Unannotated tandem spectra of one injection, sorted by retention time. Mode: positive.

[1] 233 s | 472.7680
mz,intensity
89.0633,14
133.0898,17
134.0933,2
144.0811,9
166.0938,3
177.1167,10
178.1194,1
188.1084,1
199.0993,1
221.1432,3
305.1642,1
331.1804,1
375.2073,1
391.2031,1
435.2299,1
469.7607,6
470.2582,3
472.7670,100

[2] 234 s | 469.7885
mz,intensity
73.0322,12
80.0576,10
87.0467,11
89.0630,100
90.0665,6
102.0712,20
120.0832,5
124.0841,15
131.0737,7
133.0898,97
134.0933,12
144.0809,15
146.0973,7
155.1027,5
166.0948,11
177.1169,56
178.1197,7
221.1451,13

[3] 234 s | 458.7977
mz,intensity
73.0311,8
87.0460,7
89.0629,100
90.0643,7
102.0706,16
129.1052,6
131.0739,4
133.0901,84
134.0941,10
142.9429,6
144.0799,5
146.0978,5
166.0921,5
177.1166,34
178.1186,4
185.1693,5
221.1419,11

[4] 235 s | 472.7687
mz,intensity
73.0317,22
80.0581,10
87.0478,10
89.0631,86
102.0703,30
124.0849,20
133.0898,100
134.0930,8
146.0979,5
155.1024,7
177.1161,30
345.1888,7
470.2727,6
472.7654,36

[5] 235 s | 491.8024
mz,intensity
73.0315,4
87.0480,9
89.0630,90
90.0666,6
102.0711,12
124.0847,10
131.0740,5
133.0901,100
134.0928,9
144.0813,29
155.1034,5
166.0942,15
177.1171,58
178.1207,5
188.1074,6
217.1424,4
221.1440,16
375.2082,4

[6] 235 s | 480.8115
mz,intensity
73.0315,8
80.0578,6
87.0484,10
89.0632,89
90.0671,5
102.0716,15
124.0843,12
131.0731,5
133.0901,100
134.0929,4
144.0815,8
146.0978,6
155.1029,7
175.1012,4
177.1171,45
178.1190,4
221.1447,8

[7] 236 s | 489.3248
mz,intensity
80.0582,5
87.0478,9
89.0631,70
102.0718,10
124.0843,9
131.0736,5
133.0898,100
134.0932,6
144.0811,25
155.1027,6
166.0941,14
177.1168,52
178.1192,5
221.1431,13
233.0768,4
287.1521,5
331.1813,4
375.2094,4

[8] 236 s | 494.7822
mz,intensity
87.0471,2
89.0634,15
90.0670,1
102.0711,1
124.0853,1
131.0746,2
133.0905,20
134.0936,2
144.0812,5
166.0954,2
177.1171,12
178.1214,1
221.1433,4
331.1798,1
491.7711,4
492.2752,2
492.7759,1
494.7824,100

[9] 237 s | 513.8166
mz,intensity
80.0574,4
87.0474,6
89.0631,72
90.0672,5
102.0711,7
124.0851,8
131.0742,4
133.0901,100
134.0944,6
144.0814,34
155.1036,6
166.0945,17
177.1173,55
178.1214,7
188.1078,8
221.1445,14
265.1725,4

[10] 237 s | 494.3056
mz,intensity
73.0321,13
80.0580,13
87.0475,12
89.0632,100
90.0656,6
102.0708,36
120.0848,5
124.0848,23
131.0735,6
133.0902,99
134.0947,6
144.0825,4
146.0979,8
155.1028,8
166.0961,5
177.1169,40
221.1442,6

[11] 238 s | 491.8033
mz,intensity
73.0318,15
80.0586,14
87.0476,14
89.0634,100
90.0678,5
102.0714,37
117.0946,5
120.0841,5
124.0846,24
131.0747,6
133.0897,100
134.0927,5
144.0823,5
146.0975,7
155.1043,7
175.1016,6
177.1158,34
221.1440,6

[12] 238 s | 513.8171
mz,intensity
80.0581,6
87.0485,8
89.0632,80
102.0713,7
124.0841,8
131.0748,4
133.0901,100
134.0936,7
144.0815,34
155.1030,5
166.0950,18
177.1174,54
178.1219,5
188.1082,6
221.1443,16
331.1791,5

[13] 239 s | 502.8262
mz,intensity
73.0305,5
80.0577,7
87.0476,7
89.0633,75
90.0663,7
102.0714,14
124.0849,14
131.0748,4
133.0903,100
134.0938,6
144.0813,14
155.1048,6
175.1041,4
177.1174,48
221.1434,10

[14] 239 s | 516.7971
mz,intensity
73.0316,3
80.0581,2
87.0480,3
89.0634,28
102.0713,7
124.0848,8
133.0902,32
134.0930,2
144.0815,6
146.0974,2
155.1032,2
166.0943,4
177.1175,13
178.1198,2
221.1459,4
513.7892,3
514.2924,2
516.7965,100

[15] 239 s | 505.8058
mz,intensity
73.0320,5
80.0580,7
87.0475,6
89.0630,89
90.0674,5
102.0720,19
120.0843,12
124.0853,16
129.1089,4
131.0749,9
133.0909,100
134.0937,15
144.0811,14
166.0953,7
175.1035,5
177.1172,46
221.1445,11
479.2514,4

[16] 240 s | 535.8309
mz,intensity
87.0489,4
89.0634,69
102.0715,9
124.0846,8
131.0748,5
133.0903,100
134.0940,7
144.0814,33
155.1045,4
166.0953,21
175.1013,4
177.1173,56
178.1213,4
188.1091,10
221.1436,16

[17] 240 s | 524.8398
mz,intensity
73.0320,7
80.0580,7
87.0477,7
89.0633,71
102.0716,14
124.0846,11
131.0742,7
133.0903,100
134.0931,6
144.0814,13
146.0982,6
155.1040,11
166.0952,7
175.1016,4
177.1173,46
178.1203,6
221.1446,9

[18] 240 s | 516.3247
mz,intensity
73.0322,18
80.0578,18
87.0471,14
89.0636,100
102.0714,32
111.0763,6
124.0848,28
131.0735,4
133.0900,98
134.0930,7
144.0816,5
146.0983,9
155.1030,6
177.1169,34

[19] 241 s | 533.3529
mz,intensity
80.0578,5
87.0472,8
89.0633,72
102.0713,10
124.0852,6
131.0756,7
133.0903,100
134.0930,4
144.0817,33
146.0983,6
155.1041,7
166.0949,19
177.1171,64
178.1211,4
188.1091,6
210.1213,4
221.1445,18

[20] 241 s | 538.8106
mz,intensity
89.0636,9
133.0897,12
134.0931,1
144.0810,5
166.0947,3
177.1169,8
178.1195,1
188.1079,1
221.1449,3
535.8007,2
536.3016,1
538.8104,100

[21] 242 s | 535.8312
mz,intensity
73.0317,9
80.0577,7
87.0477,10
89.0635,90
90.0674,5
102.0714,19
124.0849,14
131.0756,5
133.0904,100
134.0934,6
144.0814,18
146.0987,5
155.1032,6
166.0945,9
177.1174,48
178.1219,5
221.1442,11
265.1708,5

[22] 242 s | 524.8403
mz,intensity
73.0307,6
80.0575,6
86.1008,4
87.0489,4
89.0636,64
90.0655,5
102.0716,12
124.0843,11
129.1063,6
131.0743,5
133.0903,100
134.0936,6
144.0814,14
146.0973,5
177.1179,34
221.1432,9
523.2926,4

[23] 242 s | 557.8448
mz,intensity
87.0480,6
89.0633,59
102.0718,7
124.0854,7
131.0744,6
133.0903,100
134.0939,8
144.0818,39
155.1035,6
166.0949,20
177.1175,57
178.1203,5
188.1085,9
210.1221,6
221.1449,19

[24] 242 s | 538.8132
mz,intensity
73.0324,9
80.0583,8
87.0477,5
89.0634,59
102.0717,17
111.0781,5
124.0853,15
133.0903,80
134.0930,6
144.0818,4
146.0984,7
155.1036,6
177.1176,28
221.1447,3
538.8101,100

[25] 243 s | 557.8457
mz,intensity
87.0480,6
89.0637,76
102.0716,8
124.0847,8
131.0740,5
133.0904,100
134.0941,7
144.0816,35
155.1043,5
166.0952,23
175.1023,5
177.1178,55
188.1087,8
221.1450,18
265.1704,4

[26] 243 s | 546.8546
mz,intensity
73.0317,5
80.0586,7
87.0487,5
89.0637,79
90.0671,5
102.0712,14
124.0852,14
131.0743,5
133.0906,100
134.0942,6
144.0817,14
146.0986,4
155.1040,7
166.0947,8
175.1024,4
177.1174,46
221.1442,11

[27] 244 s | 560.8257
mz,intensity
80.0586,1
87.0477,2
89.0635,12
102.0715,2
124.0859,2
133.0905,19
134.0946,2
144.0818,7
166.0964,3
177.1180,9
188.1097,2
221.1451,3
557.8150,2
558.3171,1
560.8249,100

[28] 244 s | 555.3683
mz,intensity
80.0585,5
87.0479,6
89.0636,67
102.0714,10
124.0852,7
131.0746,5
133.0908,100
134.0942,4
144.0816,26
155.1049,8
166.0951,16
177.1180,55
178.1202,4
188.1090,8
221.1455,15

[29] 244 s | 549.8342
mz,intensity
80.0585,7
86.0991,5
87.0480,5
89.0639,81
102.0716,13
120.0853,6
124.0845,12
129.1052,5
133.0902,100
134.0940,10
144.0810,12
146.0980,5
155.1039,10
166.0953,9
177.1174,47
178.1208,4
221.1445,13
265.1743,5

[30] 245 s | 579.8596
mz,intensity
87.0477,6
89.0636,62
90.0673,5
102.0715,8
124.0854,7
131.0745,7
133.0908,100
134.0946,8
144.0819,38
155.1039,5
166.0956,25
175.1019,5
177.1181,60
178.1220,4
188.1091,13
221.1453,17
265.1743,5

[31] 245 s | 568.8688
mz,intensity
73.0318,4
80.0587,5
87.0478,10
89.0638,64
102.0719,13
124.0849,14
131.0743,7
133.0907,100
134.0945,7
144.0820,18
146.0987,5
155.1040,7
166.0945,9
177.1179,51
221.1450,11
265.1722,5

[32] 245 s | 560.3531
mz,intensity
73.0323,11
80.0588,11
87.0479,10
89.0639,76
102.0717,31
117.0949,5
124.0852,23
131.0753,6
133.0910,100
134.0948,5
146.0984,11
155.1039,11
177.1183,34
221.1466,4

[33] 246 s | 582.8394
mz,intensity
89.0637,10
133.0910,13
134.0940,1
144.0821,8
166.0948,4
177.1183,9
188.1090,2
221.1451,3
579.3292,1
579.8314,2
582.8399,100

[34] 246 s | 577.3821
mz,intensity
87.0490,6
89.0636,68
102.0717,9
124.0848,10
131.0758,5
133.0906,100
134.0936,5
144.0821,33
146.0983,5
155.1044,6
166.0960,25
175.1018,5
177.1179,59
178.1208,5
188.1102,9
210.1234,5
221.1452,16
265.1746,5

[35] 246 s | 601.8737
mz,intensity
87.0482,8
89.0638,67
90.0667,5
102.0710,10
124.0852,9
131.0751,5
133.0907,100
134.0940,8
144.0818,40
146.0993,5
155.1049,8
166.0961,27
175.1026,5
177.1178,59
178.1217,7
188.1093,17
210.1220,5
221.1452,18

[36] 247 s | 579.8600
mz,intensity
73.0325,7
80.0584,9
87.0484,13
89.0637,67
90.0684,5
102.0719,19
124.0856,21
131.0751,5
133.0907,100
144.0829,20
146.0983,8
155.1040,9
166.0951,9
177.1184,42
221.1451,8
265.1731,4

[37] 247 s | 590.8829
mz,intensity
87.0489,6
89.0636,62
102.0720,11
124.0844,18
131.0754,6
133.0906,100
134.0948,5
144.0815,18
155.1042,12
166.0968,9
177.1177,48
188.1097,5
221.1456,15
343.1757,24
344.1811,41
345.1866,7
468.2622,11
469.2698,11

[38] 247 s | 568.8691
mz,intensity
84.0490,9
89.0641,67
102.0717,7
120.0843,14
124.0865,21
129.1071,8
130.0927,6
133.0907,100
134.0943,7
144.0809,23
155.1073,6
166.0952,6
177.1173,41
188.1174,7
221.1436,16
265.1739,8
545.2967,7
547.6381,6

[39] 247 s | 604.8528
mz,intensity
89.0635,8
133.0904,12
144.0818,7
166.0963,5
177.1181,9
178.1221,1
188.1092,2
210.1218,1
221.1454,3
601.3433,1
601.8435,2
604.8533,100

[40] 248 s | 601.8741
mz,intensity
73.0327,5
80.0583,7
87.0470,6
89.0638,76
102.0722,13
124.0854,14
131.0748,7
133.0908,100
134.0947,4
144.0824,33
146.0996,4
155.1052,9
166.0956,16
177.1180,57
188.1096,9
210.1223,6
221.1449,15
265.1733,4

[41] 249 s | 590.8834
mz,intensity
89.0641,9
133.0909,14
166.0943,5
177.1190,6
343.1756,19
344.1834,38
345.1913,57
468.2643,8
469.2719,7
470.2788,100
471.2819,8

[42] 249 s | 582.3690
mz,intensity
89.0637,94
102.0707,38
124.0851,23
133.0905,100
146.0998,27
155.1047,26
177.1176,40
181.0493,27
199.0602,42
221.1450,19
250.1666,100
251.1681,34
268.1762,40
269.1805,18
285.2054,77
366.2640,20
384.2766,37
410.2565,22

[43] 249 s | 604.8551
mz,intensity
73.0326,3
80.0586,8
87.0484,5
89.0637,38
102.0717,13
120.0853,3
124.0855,9
133.0906,52
134.0959,3
144.0813,8
146.0994,5
155.1044,5
166.0959,6
177.1186,24
188.1081,3
221.1457,5
546.2686,6
604.8541,100

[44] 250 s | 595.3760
mz,intensity
166.0949,5
345.1977,65
346.2011,14
470.2866,100
471.2902,31
472.2923,5
595.3754,71

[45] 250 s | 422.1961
mz,intensity
89.0656,2
97.0341,5
261.1086,9
262.1139,8
274.1158,10
275.1213,4
276.1323,5
288.1320,4
290.1478,48
291.1506,11
304.1297,4
316.1656,3
318.1448,25
319.1479,7
334.1759,3
362.1719,19
363.1763,5
422.1955,100

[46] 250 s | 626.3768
mz,intensity
89.0657,10
102.0727,3
124.0878,2
133.0929,19
134.0959,1
144.0850,6
166.0988,5
177.1206,10
188.1121,2
221.1488,3
468.2724,2
541.0297,3
622.0593,2
623.0602,31
623.3719,2
623.8664,2
624.0616,9
626.3766,100

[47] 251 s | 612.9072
mz,intensity
89.0651,58
102.0732,14
124.0889,11
131.0770,7
133.0934,100
144.0847,14
155.1072,9
166.0983,9
175.1053,10
177.1217,51
188.1119,7
190.0927,14
202.0959,25
221.1496,16
315.1809,10
327.1841,11
367.1778,11
492.2693,44

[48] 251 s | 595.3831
mz,intensity
166.0973,6
345.2019,69
346.2052,16
470.2924,100
471.2958,31
472.2983,5
595.3824,63

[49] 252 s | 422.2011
mz,intensity
89.0661,4
97.0359,5
133.0950,2
261.1108,12
262.1177,9
274.1193,11
275.1240,4
276.1353,5
288.1364,4
290.1511,54
291.1550,13
304.1303,3
318.1472,32
319.1513,7
334.1796,4
362.1765,16
363.1794,4
422.2007,100

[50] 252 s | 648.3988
mz,intensity
87.0513,1
89.0668,8
90.0689,1
129.1107,1
131.0783,1
133.0948,11
134.0979,1
144.0864,7
166.1010,3
177.1228,7
188.1144,2
210.1306,1
221.1510,3
232.1424,1
645.3877,2
645.8905,1
646.3879,1
648.3976,100

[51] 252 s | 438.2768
mz,intensity
73.0341,21
80.0602,17
87.0521,13
89.0660,85
102.0741,13
120.0902,24
124.0904,13
131.0786,14
133.0954,100
144.0875,22
177.1236,44
199.1068,16
207.0685,14
221.1499,13
233.0847,22
277.1180,17
331.1903,12

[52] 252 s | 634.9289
mz,intensity
80.0632,6
86.1037,7
89.0667,63
102.0743,7
117.0977,6
120.0889,7
124.0889,7
129.1122,7
133.0950,100
134.0998,7
144.0866,16
155.1086,7
166.0999,6
177.1231,40
199.1361,8
221.1510,14
375.2196,7
508.2446,7

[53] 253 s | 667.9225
mz,intensity
80.0587,5
89.0654,46
102.0728,13
120.0877,10
124.0864,10
133.0918,100
134.0945,6
144.0837,43
155.1066,8
166.0967,38
175.1024,5
177.1191,67
178.1229,8
188.1117,12
221.1499,20
287.1585,6
569.3409,6
657.3915,5

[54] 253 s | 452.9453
mz,intensity
89.0647,72
120.0856,17
133.0921,100
144.0837,43
166.0962,28
174.0769,14
177.1205,69
221.1502,16
233.0797,24
262.1352,15
277.1066,16

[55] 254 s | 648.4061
mz,intensity
87.0473,6
89.0643,39
102.0725,16
120.0859,16
124.0869,16
133.0924,75
144.1086,10
155.1068,7
168.0878,100
169.0918,18
177.1202,24
335.2093,59
336.2118,8
363.2364,7
515.2847,5
534.3301,28
535.3359,9
612.3823,7

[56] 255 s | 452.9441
mz,intensity
73.0320,26
80.0577,19
87.0482,10
89.0636,100
90.0656,10
102.0708,12
120.0849,18
124.0842,24
133.0910,83
144.0803,32
146.0950,13
177.1163,34
178.1196,10
251.0929,10
305.1662,9
349.1919,11
393.2209,18
437.2468,20

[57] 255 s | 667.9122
mz,intensity
80.0585,8
86.1010,10
89.0630,33
102.0716,16
124.0850,18
129.1069,12
133.0911,100
136.0805,11
144.0815,24
155.1045,12
166.0944,27
177.1169,51
178.1177,9
187.1138,8
188.1119,10
201.1261,9
232.1364,8
541.2902,25

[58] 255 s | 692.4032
mz,intensity
86.0993,1
89.0641,5
129.1074,2
133.0896,9
144.0809,6
166.0947,6
173.1303,2
177.1171,6
188.1060,2
210.1246,1
221.1437,2
229.1217,1
247.1520,1
343.2009,1
592.2903,1
657.3785,1
689.3859,3
692.4020,100

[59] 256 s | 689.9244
mz,intensity
89.0639,42
90.0671,6
111.0752,10
117.0950,9
124.0822,6
129.1066,13
133.0898,100
144.0823,23
159.0936,6
166.0936,21
168.1109,7
177.1166,47
188.1082,18
199.1315,8
221.1440,12
265.1662,6
305.1645,6
687.3986,8

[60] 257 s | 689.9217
mz,intensity
73.0316,10
84.0834,10
86.1016,9
87.0490,11
89.0629,57
120.0825,13
124.0823,13
129.1054,15
133.0891,100
134.0975,15
136.0806,9
144.0809,16
146.0966,10
166.0923,9
173.1329,15
177.1166,50
188.1081,9
210.1201,10

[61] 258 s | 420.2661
mz,intensity
89.0639,19
93.0729,12
103.0557,6
119.0523,4
121.0683,100
133.0911,11
147.0816,4
165.0938,36
209.1183,7

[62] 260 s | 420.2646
mz,intensity
89.0617,7
90.9813,5
93.0724,11
103.0567,5
121.0680,100
122.0707,11
133.0890,6
147.0833,6
165.0937,32
209.1195,7
362.1585,5

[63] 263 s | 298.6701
mz,intensity
70.9969,5
91.0565,18
98.0083,26
105.0726,6
117.0718,20
120.0831,18
129.0724,11
138.0393,100
139.0430,8
140.0363,4
155.0293,11
156.0504,10
169.0813,14
195.0610,13
250.1618,84
251.1646,14
268.1721,7

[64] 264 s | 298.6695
mz,intensity
70.9973,5
91.0562,22
98.0077,32
105.0719,8
117.0716,21
120.0826,18
129.0721,9
138.0392,100
139.0423,9
140.0350,5
146.0986,5
155.0291,14
156.0491,8
169.0820,17
195.0604,16
250.1608,84
251.1637,16
268.1728,10

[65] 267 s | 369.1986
mz,intensity
144.1037,31
145.1078,5
167.0750,7
168.0831,100
169.0867,18

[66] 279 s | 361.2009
mz,intensity
98.0616,4
130.0878,28
144.1033,14
167.0741,8
168.0821,100
169.0867,17
184.0773,4

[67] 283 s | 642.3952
mz,intensity
86.0992,21
113.0708,17
141.0678,16
158.0930,86
183.1516,32
186.0882,100
211.1449,31
228.1362,24
253.1692,15
254.1467,20
281.1631,17
299.1722,77
413.2178,31
435.2690,15
463.3065,14
480.3334,17
526.2990,22
548.3495,15

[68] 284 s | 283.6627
mz,intensity
91.0558,15
105.0700,6
117.0715,15
120.0828,17
129.0710,16
140.0540,100
141.0584,5
146.0983,4
183.0601,28
250.1602,47
251.1617,9

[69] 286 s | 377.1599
mz,intensity
98.0076,100
99.0124,5
107.0487,11
120.0831,5
138.0399,18
140.0538,5
155.0289,57
156.0494,17
160.1126,7
169.0807,14
187.0915,14
195.0590,8
204.0468,5
213.0717,19
266.1556,20
267.1588,7
284.1452,9
363.1591,7

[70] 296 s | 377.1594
mz,intensity
98.0077,100
99.0106,6
100.0034,4
117.0715,5
120.0823,6
154.0337,15
155.0288,44
156.0311,5
172.0439,29
185.0757,5
203.0854,16
229.0646,25
250.1598,28
251.1635,5
268.1701,11
300.1374,11

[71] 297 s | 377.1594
mz,intensity
98.0075,100
99.0098,6
100.0037,5
117.0708,7
120.0826,5
126.0396,6
154.0337,20
155.0289,44
156.0295,5
172.0436,26
203.0860,17
229.0655,25
250.1607,32
251.1621,6
268.1705,9
285.1976,5
300.1390,11

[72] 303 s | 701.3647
mz,intensity
120.0805,7
129.1046,11
168.0814,100
169.0858,12
177.1156,6
215.1391,4
250.1606,4
284.1459,7
312.1439,6
333.1809,4
515.2615,5
623.3826,8
644.0086,12
701.3650,14

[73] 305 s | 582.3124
mz,intensity
140.0542,38
171.0962,52
172.0987,5
197.0754,95
198.0785,12
199.0715,5
250.1600,38
251.1617,8
268.1489,100
269.1527,14
285.1972,36
286.1997,6
296.1436,32
297.1458,6
375.2077,9
392.2341,7
410.2456,19
411.2461,5

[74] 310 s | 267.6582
mz,intensity
120.0818,6
129.0702,7
144.1030,21
167.0741,10
168.0817,100
169.0895,63
170.0942,9

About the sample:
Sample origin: Homo sapiens
MS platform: maXis
Preparation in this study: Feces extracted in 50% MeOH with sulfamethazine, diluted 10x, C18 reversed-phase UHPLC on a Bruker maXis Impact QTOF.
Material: feces
Clinical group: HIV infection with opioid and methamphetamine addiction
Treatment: with buffer
Extract: 50% methanol
Method: C18 RP-UHPLC, Bruker maXis Impact
Project: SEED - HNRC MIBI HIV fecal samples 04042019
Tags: CMI, SEED, HIV, fecal, Human
